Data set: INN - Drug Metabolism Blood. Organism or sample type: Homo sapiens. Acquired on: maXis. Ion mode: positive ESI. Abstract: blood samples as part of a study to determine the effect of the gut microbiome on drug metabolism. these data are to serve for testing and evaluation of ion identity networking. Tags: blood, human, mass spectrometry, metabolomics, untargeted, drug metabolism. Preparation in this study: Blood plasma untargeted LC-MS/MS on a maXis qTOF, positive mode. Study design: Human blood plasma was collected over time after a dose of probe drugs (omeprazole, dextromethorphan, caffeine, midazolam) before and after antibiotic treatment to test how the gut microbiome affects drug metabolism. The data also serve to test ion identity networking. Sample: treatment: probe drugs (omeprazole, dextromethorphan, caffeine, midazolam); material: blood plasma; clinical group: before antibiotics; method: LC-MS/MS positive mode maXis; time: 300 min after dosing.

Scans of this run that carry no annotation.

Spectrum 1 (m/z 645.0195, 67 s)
{645.0120/1.00|218.9007/0.29|208.8599/0.25|458.7946/0.20|490.8929/0.20|347.8621/0.20|572.7748/0.19|118.9704/0.17|370.9910/0.16|438.8691/0.14|441.8004/0.12}

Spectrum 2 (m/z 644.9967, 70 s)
{584.7469/1.00|80.9490/0.95|426.9984/0.79|373.0169/0.77|214.9196/0.74|602.7203/0.72|533.9244/0.67|517.0048/0.49|461.7811/0.46|641.6449/0.46|400.0086/0.41}

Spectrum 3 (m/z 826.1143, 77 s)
{622.0279/1.00|205.0979/0.37|188.0701/0.28|428.0342/0.11|146.0690/0.11|623.0353/0.10|220.9815/0.09|207.0716/0.09|643.9796/0.08|160.0913/0.08|208.1169/0.08|644.0580/0.08|643.8540/0.07|658.8024/0.07}

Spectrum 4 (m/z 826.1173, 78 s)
{622.0269/1.00|205.0984/0.36|188.0707/0.28|623.0380/0.16|207.1146/0.15|621.8698/0.10|351.9597/0.10|132.0882/0.08|493.5291/0.08|249.0641/0.07|475.1143/0.07|668.8845/0.07|585.0170/0.07|203.0553/0.06}

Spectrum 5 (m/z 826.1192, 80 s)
{622.0298/1.00|205.0993/0.38|188.0706/0.24|623.0234/0.18|204.1083/0.11|624.0424/0.11|644.0029/0.09|727.0336/0.08|401.1105/0.07|553.0397/0.06|644.9216/0.06|579.5020/0.06|696.2213/0.06|205.0758/0.05}

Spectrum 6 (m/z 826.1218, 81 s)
{622.0270/1.00|205.1005/0.31|188.0708/0.27|623.0344/0.11|189.0766/0.11|624.0341/0.07|734.9859/0.06|598.9481/0.06|416.9435/0.06|643.9318/0.05|754.3118/0.05|643.9916/0.05|744.9248/0.05|156.9870/0.05}

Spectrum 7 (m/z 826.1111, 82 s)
{622.0311/1.00|205.0960/0.35|188.0706/0.16|623.0283/0.16|644.0162/0.10|543.9165/0.06|189.0742/0.06|517.0091/0.06|728.9899/0.06|627.0087/0.05|170.0553/0.04|626.8672/0.04|619.1021/0.04|209.0773/0.04}

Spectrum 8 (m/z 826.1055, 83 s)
{622.0292/1.00|623.0314/0.23|205.0988/0.19|188.0720/0.19|621.9263/0.06|665.0432/0.06|713.5345/0.05|189.9610/0.05|763.4623/0.05|203.0506/0.04|212.9183/0.04|123.1029/0.04|622.8548/0.04|594.8268/0.04}

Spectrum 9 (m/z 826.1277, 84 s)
{622.0263/1.00|623.0303/0.17|205.0988/0.15|188.0700/0.11|656.3872/0.05|248.9155/0.05|526.0479/0.04|487.7964/0.04|599.6171/0.03|541.1008/0.03|634.9379/0.03|747.0288/0.03|782.7005/0.03}

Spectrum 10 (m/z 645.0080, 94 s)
{645.0155/1.00|496.8829/0.82|554.1340/0.41|564.8970/0.35|488.9453/0.33|267.2155/0.25|457.8052/0.22|458.9377/0.21|552.9331/0.21|528.9727/0.20}

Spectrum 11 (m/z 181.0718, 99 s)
{181.0746/1.00|159.9675/0.12|141.9580/0.11|144.9712/0.06|97.9702/0.06|139.9669/0.05|88.9222/0.04|124.0221/0.04|142.0643/0.04}

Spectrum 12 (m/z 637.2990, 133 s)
{637.2928/1.00|258.1874/0.44|434.2211/0.18|227.9617/0.10|216.7452/0.10|260.1921/0.07|186.0835/0.07|443.0952/0.06|454.7195/0.06|350.8958/0.06|372.7836/0.06|537.0102/0.06|454.1474/0.06|499.9540/0.05}

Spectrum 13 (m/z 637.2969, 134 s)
{637.2986/1.00|258.1844/0.46|434.2137/0.10|533.7136/0.10|389.9707/0.08|424.7632/0.07|313.2038/0.07|260.1808/0.06|375.0176/0.06|519.9214/0.06|413.9268/0.06|508.8641/0.06|540.1541/0.06|511.9705/0.05}

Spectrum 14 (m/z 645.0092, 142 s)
{645.0171/1.00|340.9958/0.32|356.9968/0.23|568.2355/0.21|115.9729/0.21|557.8572/0.20|568.8045/0.20|143.0573/0.18|532.9921/0.18|412.8728/0.17|412.8936/0.17|296.9918/0.17|331.2126/0.16|214.0396/0.15}

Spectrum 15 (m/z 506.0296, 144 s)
{506.0316/1.00|159.0908/0.40|129.1013/0.34|396.2282/0.20|288.2077/0.19|147.0802/0.18|459.2403/0.18|500.2459/0.17|462.5089/0.16|388.2189/0.16|159.1519/0.16|271.1797/0.15|501.7754/0.15|272.1623/0.14}

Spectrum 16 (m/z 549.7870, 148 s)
{549.7892/1.00|110.0733/0.16|243.1167/0.14|314.9918/0.10|496.0117/0.10|548.0659/0.08|467.1958/0.08|339.1444/0.08|288.1441/0.08|169.0793/0.07|159.0918/0.06|307.1267/0.06|310.9744/0.06|417.0908/0.06}

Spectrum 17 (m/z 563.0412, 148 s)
{293.0160/1.00|294.0122/0.43|293.0632/0.11|475.9263/0.11|295.0118/0.10|538.0482/0.09|210.9661/0.09|534.9445/0.08|453.0192/0.07|314.9875/0.07|494.9913/0.07|525.8774/0.07|545.1182/0.07|200.9546/0.06}

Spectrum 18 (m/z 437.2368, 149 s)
{437.2402/1.00|235.1494/0.19|119.0650/0.11|333.9820/0.10|276.9732/0.10|220.1110/0.10|85.0263/0.09|243.0238/0.09|83.0216/0.08|171.9434/0.08|175.1261/0.08|340.9824/0.08|216.9160/0.06|375.8098/0.06}

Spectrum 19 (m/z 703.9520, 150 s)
{644.0122/1.00|274.0926/0.17|645.0052/0.15|547.1167/0.08|84.0799/0.07|375.1962/0.06|406.8993/0.06|167.0326/0.06|650.3267/0.06|424.2642/0.06|622.0123/0.05|300.1350/0.05|573.6270/0.05|424.2204/0.05}

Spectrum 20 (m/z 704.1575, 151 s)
{644.0087/1.00|186.0715/0.20|126.0598/0.17|645.0231/0.16|285.1691/0.12|317.9998/0.12|428.1855/0.11|593.6430/0.09|158.9634/0.09|197.0472/0.08|478.8867/0.08|204.0874/0.07|613.5978/0.07|390.9745/0.07}

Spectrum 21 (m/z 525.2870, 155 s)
{525.2878/1.00|487.7666/0.07|428.3917/0.06|523.1714/0.06|465.0672/0.05|332.9217/0.05|521.1397/0.05|298.0219/0.05|490.9471/0.04|344.9947/0.04|455.1761/0.04|470.9238/0.04|325.1116/0.04|406.9718/0.04}

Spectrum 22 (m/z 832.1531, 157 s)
{211.1326/1.00|212.1350/0.34|644.0095/0.16|524.8038/0.16|443.4147/0.14|395.0668/0.13|554.7977/0.12|632.8165/0.11|727.9121/0.11|279.1300/0.10|574.7141/0.10|567.2233/0.10|538.9534/0.09|790.9241/0.09}

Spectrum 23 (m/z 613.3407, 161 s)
{613.3390/1.00|376.9216/0.14|529.8455/0.14|607.6724/0.12|584.8162/0.11|141.0231/0.10|400.7075/0.10|83.0203/0.09|263.1426/0.09|273.9860/0.09|456.8524/0.09|297.0871/0.09|428.7846/0.08|257.9815/0.07}

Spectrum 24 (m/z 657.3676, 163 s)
{657.3671/1.00|575.0633/0.13|577.1149/0.13|599.0385/0.12|640.3925/0.11|178.1180/0.11|257.0960/0.11|478.9250/0.11|516.1100/0.11|610.9457/0.11|256.1023/0.10|358.0768/0.10|589.9509/0.10|613.0003/0.10}

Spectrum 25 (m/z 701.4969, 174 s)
{644.0075/1.00|701.4941/0.40|378.9202/0.11|589.8580/0.10|604.8567/0.10|374.8186/0.09|554.7326/0.09|374.8990/0.09|504.8364/0.08|643.8188/0.08|621.7213/0.07|576.7762/0.07|389.9848/0.06|529.1241/0.06}

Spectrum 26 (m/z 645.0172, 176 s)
{645.0118/1.00|464.9363/0.87|641.3621/0.76|226.9541/0.65|372.9668/0.65|523.8373/0.58|301.1057/0.53|583.7720/0.53|586.2421/0.47|616.7394/0.45|539.4767/0.42|569.5773/0.42|474.7607/0.40|471.1724/0.38}

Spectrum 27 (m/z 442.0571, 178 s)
{182.0645/1.00|362.1070/0.27|183.0700/0.26|282.1287/0.13|364.0896/0.11|149.0704/0.10|151.1074/0.09|266.1284/0.08|381.0154/0.07|362.1750/0.06|296.7995/0.06|308.1008/0.05|317.0536/0.05|330.8914/0.05}

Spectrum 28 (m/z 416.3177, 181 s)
{416.3158/1.00|299.1394/0.35|253.1172/0.13|257.1252/0.12|254.1354/0.10|304.7789/0.09|316.9564/0.09|298.8857/0.09|349.0346/0.09|355.1431/0.09|217.0351/0.08|414.2623/0.08|271.0284/0.08|269.1385/0.07}

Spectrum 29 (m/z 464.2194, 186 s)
{464.2213/1.00|297.1218/0.45|372.1497/0.11|253.0166/0.10|289.1652/0.10|193.9902/0.09|152.0613/0.09|417.0514/0.09|351.0415/0.08|385.1734/0.08|213.0934/0.08|286.1306/0.08|84.0796/0.08|321.0889/0.07}

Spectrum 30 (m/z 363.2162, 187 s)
{363.2200/1.00|361.2320/0.22|326.9336/0.21|337.8831/0.19|120.0799/0.18|345.1988/0.16|309.1976/0.15|155.0845/0.14|348.1817/0.13|148.0797/0.13|185.0966/0.13|214.0607/0.13|163.1129/0.13|298.1388/0.13}

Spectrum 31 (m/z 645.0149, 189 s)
{645.0085/1.00|302.6836/0.53|370.8309/0.35|534.7406/0.34|261.1192/0.33|586.6935/0.33|483.8057/0.31|292.8776/0.28|368.9560/0.26|374.8986/0.26|404.8062/0.26|452.2766/0.26|477.2488/0.25|489.8650/0.25}

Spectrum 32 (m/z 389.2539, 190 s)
{389.2512/1.00|359.0880/0.08|282.1227/0.08|368.9098/0.08|319.0094/0.07|133.0990/0.07|212.0891/0.07|151.1059/0.06|311.7815/0.06|226.0533/0.05|287.1013/0.05|320.0823/0.05|331.0190/0.05|345.0038/0.04}

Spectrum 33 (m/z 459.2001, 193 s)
{283.1700/1.00|459.1999/0.22|142.9417/0.13|281.1565/0.11|399.0235/0.11|265.1634/0.10|430.9281/0.09|444.1357/0.09|284.1839/0.09|415.9753/0.09|433.0126/0.09|159.0309/0.08|439.0008/0.08|175.7990/0.08}

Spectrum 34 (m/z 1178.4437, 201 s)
{274.0929/1.00|292.1016/0.45|204.0882/0.31|126.0545/0.30|288.1138/0.24|1148.1342/0.23|186.0753/0.19|293.1141/0.17|1121.7296/0.17|417.1642/0.15|1098.5972/0.15|1157.9048/0.14|1124.8145/0.13|1141.2271/0.13}

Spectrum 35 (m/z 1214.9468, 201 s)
{274.0934/1.00|1214.9468/1.00|1189.7032/0.32|275.0973/0.30|292.1003/0.27|1150.9083/0.24|1057.3531/0.23|1178.3096/0.23|217.0818/0.22|1156.5013/0.21|1211.9602/0.21|1200.8110/0.20|1204.5558/0.20|1212.5201/0.19}

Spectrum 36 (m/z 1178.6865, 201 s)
{274.0912/1.00|186.0770/0.46|292.1039/0.38|204.0891/0.31|945.6522/0.26|1173.9084/0.26|1176.9624/0.26|138.0517/0.22|1173.9834/0.18|417.1748/0.18|778.4360/0.18|84.0821/0.17|1122.1527/0.17|86.0944/0.16}

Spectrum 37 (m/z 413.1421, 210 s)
{142.9384/1.00|256.2169/0.14|160.9453/0.11|89.0606/0.10|255.2167/0.09|297.1056/0.09|212.1538/0.08|203.9192/0.07|319.9312/0.07|209.0846/0.06|370.8876/0.06|143.9343/0.06|130.9661/0.05|260.0277/0.05}

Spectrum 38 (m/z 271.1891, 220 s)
{271.1885/1.00|195.1471/0.12|157.9837/0.11|213.0981/0.10|255.1730/0.09|188.1438/0.09|196.0790/0.09|200.1015/0.08|161.1261/0.06}

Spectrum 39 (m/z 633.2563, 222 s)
{633.2551/1.00|429.1683/0.16|427.1469/0.15|327.1293/0.14|426.9823/0.12|465.0089/0.12|515.2491/0.12|293.9465/0.12|570.1938/0.12|317.1115/0.10|488.8760/0.10|242.9253/0.09|255.1167/0.09|299.1387/0.09}

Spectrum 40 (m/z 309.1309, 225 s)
{309.1321/1.00|307.1806/0.11|307.1569/0.10|218.8663/0.09|231.1311/0.06|263.0493/0.04}

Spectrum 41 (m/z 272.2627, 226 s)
{254.2473/1.00|272.2612/0.97|255.2536/0.48|211.1718/0.29|254.1997/0.27|252.0339/0.21|228.9838/0.15}

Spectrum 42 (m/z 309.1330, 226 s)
{309.1338/1.00|186.8341/0.13|275.0974/0.11|80.9490/0.10|257.0710/0.10|132.9853/0.09|249.0837/0.07|307.2138/0.06}

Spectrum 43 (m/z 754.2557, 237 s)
{584.2635/1.00|299.1411/0.74|585.2697/0.30|286.1318/0.26|329.0906/0.22|450.1142/0.17|300.1432/0.16|736.2345/0.11|531.2186/0.09|349.1159/0.09|212.1248/0.08|651.9926/0.08|132.9883/0.08|691.0079/0.08}

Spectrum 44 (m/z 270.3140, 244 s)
{186.2218/1.00|191.0062/0.71|144.9370/0.67|111.1004/0.56|187.9833/0.52|211.1116/0.46|210.9267/0.44|204.8428/0.35|254.2415/0.35}

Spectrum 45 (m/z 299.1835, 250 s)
{299.1840/1.00|113.1401/0.14|189.8688/0.14|262.2087/0.13|111.1133/0.12|253.1718/0.12|183.0959/0.12|229.1134/0.12|279.2361/0.12|241.0159/0.10|215.9274/0.10|215.8859/0.05|297.2605/0.05}

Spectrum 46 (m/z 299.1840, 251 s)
{299.1838/1.00|297.1840/0.11|230.0767/0.10|275.2042/0.10|220.8648/0.10|251.9110/0.10|139.0771/0.09|202.8585/0.08|234.8954/0.08|110.9665/0.07|247.1307/0.07|254.1831/0.07|253.2233/0.06|279.2338/0.06}

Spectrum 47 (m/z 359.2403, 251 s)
{359.2403/1.00|341.2523/0.20|136.9798/0.12|277.8174/0.11|288.9122/0.10|290.0844/0.10|184.8883/0.09|309.3497/0.09|83.0223/0.08|117.9606/0.08|80.9496/0.08|209.1431/0.07|141.0198/0.07|334.8250/0.07}

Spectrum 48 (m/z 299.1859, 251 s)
{299.1844/1.00|175.0502/0.12|133.1010/0.11|248.8395/0.11|161.0151/0.11|224.0958/0.10|254.1882/0.10|242.8929/0.09|280.2423/0.09|136.0868/0.09|121.1002/0.08|282.2694/0.07|215.9249/0.07|253.1871/0.07}

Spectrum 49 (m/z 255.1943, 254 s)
{255.1937/1.00|233.9018/0.16|251.9602/0.12|216.9211/0.11|182.1770/0.09|215.8922/0.09|221.9007/0.09|250.8728/0.09|127.0111/0.09|247.1215/0.09|223.0514/0.08|233.1156/0.08|249.9661/0.06|118.9927/0.05}

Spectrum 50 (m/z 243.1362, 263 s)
{243.1358/1.00|114.9584/0.10|147.1183/0.10|174.9012/0.08|190.8748/0.08|230.8672/0.07|231.9101/0.07|133.9767/0.06|135.8493/0.05}

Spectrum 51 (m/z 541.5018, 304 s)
{541.5034/1.00|298.9769/0.09|539.3541/0.08|188.9948/0.07|393.3712/0.07|111.0293/0.07|482.2984/0.07|223.1701/0.07|299.8171/0.07|343.2649/0.07|363.3262/0.06|243.2287/0.06|523.4167/0.06|129.0559/0.06}

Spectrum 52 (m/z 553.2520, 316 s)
{553.2547/1.00|550.6260/0.39|551.6292/0.22|519.4169/0.09|211.1507/0.08|362.9815/0.08|225.1750/0.08|239.1039/0.08|295.2227/0.08|191.1078/0.07|298.3481/0.07|343.2155/0.07|521.3245/0.07|537.5001/0.07}

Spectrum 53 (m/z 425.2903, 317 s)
{425.2882/1.00|132.9849/0.08|149.0457/0.06|403.1932/0.06|422.2167/0.05|353.1848/0.05|389.3460/0.05|83.0872/0.04|251.1401/0.04|384.1981/0.03|167.1430/0.03|196.8792/0.03}

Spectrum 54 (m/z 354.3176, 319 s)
{331.3031/1.00|354.3199/0.52|313.2922/0.46|113.0778/0.20|332.2977/0.19|147.0838/0.15|314.2968/0.13|117.0739/0.12|131.0871/0.11|301.0440/0.09|85.0989/0.08|329.2946/0.08|99.0622/0.08|107.0546/0.08}

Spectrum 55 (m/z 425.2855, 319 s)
{425.2860/1.00|226.1224/0.12|284.8118/0.07|162.1418/0.07|307.2319/0.07|387.3192/0.06|199.1498/0.06|318.3405/0.05|401.8263/0.05|218.8943/0.05|366.2778/0.05|243.0455/0.04|387.1580/0.04|408.3523/0.04}

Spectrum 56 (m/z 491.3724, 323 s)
{491.3666/1.00|489.3731/0.26|198.0780/0.13|445.7197/0.12|153.0925/0.11|269.2256/0.10|303.2614/0.10|209.1173/0.10|266.2438/0.10|317.7964/0.10|404.6945/0.10|408.2758/0.10|408.8032/0.10|184.8886/0.09}

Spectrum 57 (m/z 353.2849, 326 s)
{331.3035/1.00|295.2851/0.53|349.1877/0.36|313.2984/0.35|315.1588/0.33|331.1721/0.25|311.1490/0.23|332.3109/0.23|351.1399/0.23|185.0094/0.22|174.9884/0.22|212.0323/0.21|131.1048/0.20|284.9979/0.19}

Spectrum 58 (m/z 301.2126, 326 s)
{301.2117/1.00|258.2510/0.22|299.1861/0.06|131.0055/0.06|81.0701/0.06|136.1203/0.05|209.1202/0.05|169.0356/0.04|110.1029/0.04|257.2543/0.04|245.0945/0.04|276.2772/0.04|117.0899/0.04|103.0774/0.04}

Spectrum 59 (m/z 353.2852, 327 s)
{353.2816/1.00|331.3039/0.43|349.1894/0.27|351.2514/0.19|313.2938/0.18|349.3128/0.15|97.0999/0.09|99.0637/0.08|149.0973/0.08|295.2922/0.08|285.1198/0.07|243.0912/0.07|351.2172/0.07|109.1013/0.07}

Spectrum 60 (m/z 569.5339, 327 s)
{569.5359/1.00|551.5146/0.06|317.2469/0.03|566.5601/0.03|552.5272/0.03|253.2219/0.02|567.6071/0.02|294.8989/0.02|300.3177/0.02|267.2122/0.02|239.2422/0.01|338.1930/0.01|82.9428/0.01|310.3136/0.01}

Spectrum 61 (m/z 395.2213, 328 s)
{367.2051/1.00|349.1859/0.71|189.0064/0.68|313.1692/0.67|331.1755/0.56|372.1995/0.55|243.0907/0.36|170.9956/0.34|142.9839/0.30|173.0128/0.26|311.1590/0.26|351.1846/0.26|209.0818/0.25|314.1771/0.22}

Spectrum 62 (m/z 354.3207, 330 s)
{331.3067/1.00|313.2992/0.25|117.0721/0.21|131.0915/0.17|332.3084/0.16|326.1512/0.08|77.0071/0.08|98.9611/0.08|338.2805/0.07|127.1459/0.07|158.9714/0.07|311.2801/0.07|111.0640/0.06|191.1521/0.06}

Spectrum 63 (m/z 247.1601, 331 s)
{124.0882/1.00|212.1487/0.31|148.0891/0.25|189.1163/0.11|173.0802/0.11|165.1139/0.09|235.8771/0.08|230.1430/0.06|211.9543/0.05}

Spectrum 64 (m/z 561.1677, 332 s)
{339.2513/1.00|387.2848/0.13|340.2556/0.10|294.9122/0.10|513.1385/0.09|310.3108/0.09|268.9324/0.09|559.3881/0.09|299.3083/0.09|148.9183/0.08|306.9219/0.08|337.2348/0.08|207.0652/0.08|452.0709/0.08}

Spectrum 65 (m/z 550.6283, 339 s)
{550.6301/1.00|400.1353/0.12|381.2958/0.11|548.2663/0.11|488.2921/0.10|319.2528/0.10|413.0206/0.09|444.2357/0.09|142.9991/0.09|547.4301/0.09|545.7708/0.08|169.0919/0.08|329.2471/0.08|340.7822/0.08}

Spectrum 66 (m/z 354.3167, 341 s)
{331.3059/1.00|332.3104/0.20|354.3210/0.20|117.0741/0.19|349.3126/0.13|313.2889/0.13|127.0949/0.12|314.2927/0.11|295.2856/0.11|75.0284/0.11|154.9061/0.10|93.0333/0.09|78.0050/0.07|184.9851/0.07}

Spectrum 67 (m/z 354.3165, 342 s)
{331.3052/1.00|313.2930/0.56|332.3050/0.18|113.0780/0.16|99.0596/0.14|285.2710/0.13|147.0903/0.11|77.0060/0.10|350.3130/0.09|145.1076/0.09|333.3059/0.08|83.0748/0.08|96.9974/0.08|117.0707/0.08}

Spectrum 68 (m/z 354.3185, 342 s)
{331.3049/1.00|131.0895/0.28|313.2968/0.24|354.3216/0.21|99.0620/0.16|331.2546/0.12|314.2921/0.12|117.0760/0.10|310.6811/0.10|332.3143/0.10|75.0257/0.10|76.9937/0.10|245.1965/0.09|124.0905/0.09}

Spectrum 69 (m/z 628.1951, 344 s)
{371.1025/1.00|355.0721/0.76|223.0630/0.31|225.0474/0.31|445.1271/0.28|372.1045/0.26|429.0886/0.26|331.1015/0.24|356.0664/0.21|332.1079/0.14|281.0498/0.14|343.1026/0.13|224.0751/0.12|430.0789/0.12}

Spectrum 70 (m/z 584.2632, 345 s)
{299.1395/1.00|584.2639/0.50|286.1321/0.23|300.1432/0.20|297.1236/0.08|287.1349/0.05}

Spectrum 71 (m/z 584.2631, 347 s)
{299.1400/1.00|584.2626/0.46|286.1319/0.19|300.1430/0.19|297.1234/0.06|287.1349/0.04}

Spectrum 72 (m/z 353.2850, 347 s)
{353.2834/1.00|331.3033/0.13|95.0156/0.09|313.2953/0.06|310.2749/0.05|147.0738/0.04|173.1376/0.04|351.1794/0.03|293.2260/0.03|332.3094/0.03|331.9283/0.03|349.3087/0.03|237.1164/0.03|279.1215/0.02}

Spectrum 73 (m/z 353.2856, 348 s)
{353.2848/1.00|331.2988/0.20|287.2396/0.08|161.1323/0.08|181.1770/0.08|95.0168/0.07|80.0227/0.07|332.3056/0.07|138.0650/0.06|351.1791/0.05|331.9232/0.05|243.2166/0.04|293.1709/0.04|295.2747/0.04}

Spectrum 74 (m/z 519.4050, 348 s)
{239.1644/1.00|519.4019/0.53|240.1648/0.15|495.1586/0.09|517.3822/0.06|303.2269/0.05|171.0024/0.05|145.1023/0.04|441.1190/0.04|304.9792/0.04|237.1427/0.04|305.2466/0.04|347.1664/0.04|227.0163/0.03}

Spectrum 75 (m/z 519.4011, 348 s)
{519.4026/1.00|239.1609/0.77|303.2288/0.10|304.2341/0.10|517.4121/0.10|495.1570/0.09|517.3256/0.08|240.1598/0.08|309.8722/0.08|347.2534/0.07|459.1419/0.07|476.3221/0.07|501.3105/0.06|473.3823/0.06}

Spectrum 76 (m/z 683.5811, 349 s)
{353.2872/1.00|354.2875/0.19|641.1896/0.15|643.1875/0.10|355.2872/0.07|353.2307/0.04|644.1985/0.04|192.9177/0.03|642.1840/0.03}

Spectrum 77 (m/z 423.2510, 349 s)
{359.2090/1.00|377.2217/0.90|341.1976/0.81|395.2357/0.50|400.2313/0.41|378.2272/0.32|421.3217/0.28|379.2180/0.24|227.0578/0.18|401.2523/0.18|421.2590/0.18|421.2121/0.17|396.2269/0.17|397.2253/0.17}

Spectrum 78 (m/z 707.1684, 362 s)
{707.1696/1.00|355.0746/0.07|371.1024/0.07|357.0739/0.06|301.0565/0.05|431.1013/0.04|234.8665/0.04|647.5624/0.04|80.9492/0.04|375.1019/0.03|208.0273/0.03|372.1091/0.03|595.0554/0.03|446.7276/0.03}

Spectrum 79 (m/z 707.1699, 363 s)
{707.1681/1.00|373.1023/0.05|225.0641/0.05|356.0782/0.05|371.1017/0.05|446.1148/0.05|447.1127/0.04|269.9946/0.03|299.0848/0.03|357.0618/0.03|371.8269/0.03|223.0666/0.03|430.0916/0.03|448.1272/0.03}

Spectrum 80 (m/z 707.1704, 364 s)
{707.1697/1.00|373.0963/0.08|190.9041/0.05|299.9791/0.05|139.0764/0.04|153.0600/0.04|193.1973/0.04|285.8186/0.04|445.1050/0.04|393.8404/0.04|425.2314/0.04|656.1315/0.04|342.7684/0.04|360.0317/0.04}

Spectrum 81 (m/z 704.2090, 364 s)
{371.1015/1.00|355.0657/0.84|299.0679/0.47|297.0834/0.40|356.0724/0.32|372.1145/0.32|225.0449/0.31|374.1095/0.28|429.0879/0.28|390.1103/0.28|281.0506/0.27|301.0168/0.27|445.1488/0.24|485.7153/0.23}

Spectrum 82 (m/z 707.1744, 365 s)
{707.1670/1.00|431.0852/0.17|284.8203/0.17|268.1234/0.12|637.0129/0.11|230.0909/0.10|663.4532/0.10|448.7140/0.10|285.0086/0.09|470.7101/0.09|423.0454/0.08|457.0710/0.08|401.1403/0.08|353.8096/0.08}

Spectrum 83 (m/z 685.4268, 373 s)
{685.4327/1.00|683.1935/0.16|190.8990/0.13|522.6510/0.12|108.9641/0.11|646.5975/0.11|400.7805/0.11|404.8591/0.10|521.0174/0.10|346.7952/0.09|347.0002/0.09|637.1113/0.09|683.3870/0.09|562.6299/0.09}

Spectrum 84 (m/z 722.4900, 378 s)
{685.4359/1.00|686.4373/0.36|663.4482/0.15|495.2684/0.08|664.4556/0.07|607.3854/0.06|551.3354/0.05|439.2072/0.04|608.3969/0.03}

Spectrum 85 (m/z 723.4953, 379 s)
{685.4348/1.00|686.4437/0.33|663.4519/0.13|551.3340/0.06|664.4568/0.06|607.3890/0.05|687.4357/0.04}

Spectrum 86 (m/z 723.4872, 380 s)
{685.4338/1.00|686.4365/0.37|663.4519/0.19|664.4537/0.06|551.3275/0.04|495.2573/0.04|687.4427/0.03|607.3894/0.03}

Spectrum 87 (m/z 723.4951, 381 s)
{685.4349/1.00|686.4371/0.24|663.4495/0.13|664.4507/0.08|607.3916/0.06|687.4377/0.05|495.2703/0.05|551.3367/0.04}

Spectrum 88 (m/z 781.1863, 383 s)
{781.1897/1.00|372.0989/0.18|287.0149/0.15|373.0971/0.14|444.9805/0.13|439.2106/0.13|300.0650/0.11|301.0579/0.11|298.0847/0.10|206.8911/0.10|281.0584/0.10|167.0516/0.10|309.2882/0.09|644.9715/0.09}

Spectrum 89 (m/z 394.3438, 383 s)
{107.9668/1.00|80.9452/0.78|173.0167/0.61|277.2117/0.61|322.2580/0.55|350.1945/0.51|158.9647/0.49|229.1440/0.49|311.9414/0.49|333.0193/0.49|352.4016/0.45|256.8225/0.39|108.9877/0.31}

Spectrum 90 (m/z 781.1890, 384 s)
{781.1876/1.00|371.1002/0.12|372.1029/0.10|373.1089/0.09|357.0717/0.09|223.0645/0.07|355.0683/0.06|297.1057/0.06|284.8157/0.04|301.1609/0.04|445.1316/0.04|300.0636/0.04|359.0280/0.04|269.0003/0.03}

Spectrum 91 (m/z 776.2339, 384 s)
{355.0704/1.00|223.0672/0.45|429.0873/0.43|371.1020/0.42|373.1009/0.37|281.0522/0.35|503.1197/0.33|445.1091/0.29|225.0470/0.28|297.0828/0.24|300.0623/0.20|299.0625/0.17|356.0694/0.17|357.0714/0.17}
